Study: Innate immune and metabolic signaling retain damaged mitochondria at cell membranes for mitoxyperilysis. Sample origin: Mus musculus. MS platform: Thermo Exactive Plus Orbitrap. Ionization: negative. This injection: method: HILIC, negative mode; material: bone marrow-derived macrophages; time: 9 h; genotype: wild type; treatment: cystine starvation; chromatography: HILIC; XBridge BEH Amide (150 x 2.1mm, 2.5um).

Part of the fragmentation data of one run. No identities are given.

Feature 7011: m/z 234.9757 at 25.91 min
mz,intensity
59.0133,100
131.9728,9
175.9625,7

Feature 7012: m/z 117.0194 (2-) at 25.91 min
mz,intensity
59.0133,3
73.0292,100
99.0088,9
117.0194,23

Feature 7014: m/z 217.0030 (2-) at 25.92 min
mz,intensity
59.0133,100
96.9695,3
174.9926,41
217.0032,12

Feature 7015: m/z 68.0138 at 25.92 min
mz,intensity
50.0030,55
65.9980,2
68.0138,100

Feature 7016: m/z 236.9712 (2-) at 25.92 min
mz,intensity
59.0133,100
91.6314,3
91.6346,5
133.9683,9
177.9581,8
194.9821,5

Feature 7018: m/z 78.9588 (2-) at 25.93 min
mz,intensity
78.9588,100

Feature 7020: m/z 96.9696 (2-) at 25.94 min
mz,intensity
78.9588,100
96.9696,22

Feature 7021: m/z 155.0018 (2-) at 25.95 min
mz,intensity
60.1273,38
74.3513,39
74.6675,49
78.9588,57
82.5777,40
91.6328,55
96.9695,100
111.0817,41
120.0141,45
125.5454,39
127.2824,42
136.9179,48
137.1214,41
137.2194,44
153.2828,46
162.9395,39
171.1557,45
172.9582,76

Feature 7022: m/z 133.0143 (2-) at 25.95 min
mz,intensity
71.0135,38
72.9928,11
89.0243,7
115.0038,100
133.0144,41

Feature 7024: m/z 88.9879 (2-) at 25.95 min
mz,intensity
56.3460,5
59.0133,100
60.9925,37
62.1225,5
63.9650,5
71.0135,9
73.3428,5
85.6591,5
87.1267,5
88.9878,28
95.2376,5
97.7091,5
100.8297,6
104.5611,5

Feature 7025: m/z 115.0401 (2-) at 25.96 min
mz,intensity
59.0133,14
71.0135,16
71.0498,100
73.0403,7
97.0294,13
115.0401,61

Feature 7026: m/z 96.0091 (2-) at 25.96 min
mz,intensity
50.1321,4
52.0186,13
55.9462,5
58.1168,5
62.4204,5
66.3058,5
68.0138,25
69.0115,6
69.7790,5
75.0977,6
77.9692,46
78.9588,13
83.2009,6
87.0196,6
96.0091,100
104.4820,5
105.5300,6
107.8356,7
107.9313,7

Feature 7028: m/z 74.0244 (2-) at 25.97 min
mz,intensity
51.1348,3
52.6759,3
56.4219,3
57.9929,65
58.0055,23
58.1636,3
59.0133,4
63.7227,3
65.5246,4
70.0689,3
74.0244,100
75.7300,3
76.0926,3
82.3817,4
87.4927,3

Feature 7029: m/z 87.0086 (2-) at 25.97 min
mz,intensity
62.1749,10
66.1763,10
69.7108,10
71.3950,9
75.7287,10
75.8583,9
77.0421,10
87.0086,100
98.8885,10
103.7530,10

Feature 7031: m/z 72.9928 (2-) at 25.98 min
mz,intensity
52.1577,1
53.6514,1
63.9165,1
66.9799,1
67.0742,1
71.2927,1
72.9928,100

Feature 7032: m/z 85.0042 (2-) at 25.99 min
mz,intensity
51.4046,1
53.5910,1
54.4672,1
54.5613,1
55.7736,1
57.9929,10
63.1041,1
63.1659,1
65.3020,1
67.3763,1
68.6637,1
70.8359,1
72.2758,1
82.8032,1
85.0042,100
88.2357,1
97.9171,1
98.4629,1

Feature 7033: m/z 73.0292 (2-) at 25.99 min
mz,intensity
51.6828,1
53.0463,1
60.4689,1
68.0474,1
68.4020,1
73.0292,100
75.5453,1

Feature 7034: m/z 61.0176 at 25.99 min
mz,intensity
60.9881,7
60.9926,4
61.0176,100

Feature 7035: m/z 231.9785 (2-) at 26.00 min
mz,intensity
59.0133,100
187.9890,6

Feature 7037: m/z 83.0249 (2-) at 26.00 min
mz,intensity
50.0063,2
50.3791,3
61.6222,4
64.9021,4
65.0140,10
65.7811,3
66.6023,3
67.0023,3
68.0012,4
69.5198,4
69.8556,4
74.8305,4
80.3361,4
81.0342,5
83.0249,100
91.6327,5
102.0534,4

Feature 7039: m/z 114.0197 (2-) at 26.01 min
mz,intensity
52.0187,19
58.7425,3
59.4957,4
66.1087,4
72.0087,8
72.9928,21
75.6043,4
91.6323,5
95.8923,4
96.0091,100
106.6630,4
110.0701,4
114.0198,28
118.1124,4
120.1204,4
124.8524,5
126.0822,5
128.1725,5
130.4138,4

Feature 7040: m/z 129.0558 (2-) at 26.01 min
mz,intensity
57.0340,30
59.0133,59
63.4304,3
63.4502,3
63.6284,3
65.7055,3
66.4811,3
69.2798,4
70.4919,3
74.6522,3
83.0500,19
85.0294,44
85.0658,32
101.4387,3
102.8712,3
111.0453,33
129.0559,100

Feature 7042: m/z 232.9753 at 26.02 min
mz,intensity
59.0133,100
188.9858,6

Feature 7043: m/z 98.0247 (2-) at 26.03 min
mz,intensity
52.0126,1
57.2049,1
65.0707,1
68.6978,1
71.0135,1
76.9039,1
88.1323,1
91.6319,1
91.6342,1
93.2515,1
98.0248,100
107.8315,1
111.6651,1
112.4128,1

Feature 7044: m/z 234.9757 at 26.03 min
mz,intensity
59.0133,100
131.9728,9
175.9626,7

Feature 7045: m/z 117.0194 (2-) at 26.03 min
mz,intensity
73.0291,100
99.0088,9
117.0194,29

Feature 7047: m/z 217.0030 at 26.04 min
mz,intensity
59.0133,100
174.9927,46
217.0033,10

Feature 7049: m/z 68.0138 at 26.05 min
mz,intensity
50.0030,53
65.9980,3
68.0138,100

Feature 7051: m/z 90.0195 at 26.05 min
mz,intensity
50.9805,62
59.9956,62
90.0196,100

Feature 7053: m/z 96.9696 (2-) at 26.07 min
mz,intensity
78.9588,100
96.9696,23

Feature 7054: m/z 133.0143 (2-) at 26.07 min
mz,intensity
71.0135,39
72.9927,11
89.0241,5
115.0037,100
133.0143,43

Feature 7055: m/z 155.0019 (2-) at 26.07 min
mz,intensity
52.1835,13
52.8292,14
72.9927,26
76.6662,16
78.9587,18
79.6640,15
82.6988,16
85.3354,16
85.7941,17
96.9696,100
105.8687,18
111.0815,23
113.0609,29
118.9475,18
120.8615,17
134.0258,18
136.8332,18
172.9582,30

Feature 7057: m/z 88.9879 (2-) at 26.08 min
mz,intensity
50.6490,4
51.6234,4
57.0013,5
59.0133,100
60.9926,46
68.7553,5
71.5807,5
88.9879,22
104.1244,5
105.6541,5

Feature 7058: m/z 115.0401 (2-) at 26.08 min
mz,intensity
59.0133,17
71.0135,6
71.0498,100
73.0404,6
91.6322,6
97.0296,13
115.0401,50

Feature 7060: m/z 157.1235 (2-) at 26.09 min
mz,intensity
58.5100,1
59.0132,7
59.8320,1
62.6527,1
74.9198,2
75.0085,13
75.1852,2
79.2426,1
83.4755,2
88.9120,1
95.0500,2
96.9697,2
97.0659,4
113.0973,7
139.0765,4
157.1235,100
161.8913,2
163.4279,2
166.6959,2

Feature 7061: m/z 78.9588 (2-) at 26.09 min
mz,intensity
78.9588,100

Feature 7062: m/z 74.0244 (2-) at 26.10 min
mz,intensity
51.9481,3
57.9929,62
58.4819,3
62.4754,4
65.3769,4
72.0021,4
74.0244,100
79.1891,3
79.6124,3
90.7009,4
91.6338,4

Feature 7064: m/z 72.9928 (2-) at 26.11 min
mz,intensity
55.9692,1
56.1793,1
57.7124,1
65.7502,1
72.9928,100
77.6463,1

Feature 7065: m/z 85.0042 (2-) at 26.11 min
mz,intensity
50.5487,1
51.2211,1
51.9066,1
54.2306,1
57.0102,1
57.9929,9
59.6923,1
60.7536,1
62.1294,1
63.3701,1
73.5492,1
79.7517,1
80.3208,1
85.0042,100
89.0414,1
102.4742,1

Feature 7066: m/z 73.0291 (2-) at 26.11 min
mz,intensity
51.9717,1
53.4439,1
57.1290,1
65.5561,1
67.8672,1
73.0291,100
85.5889,1
86.7631,1
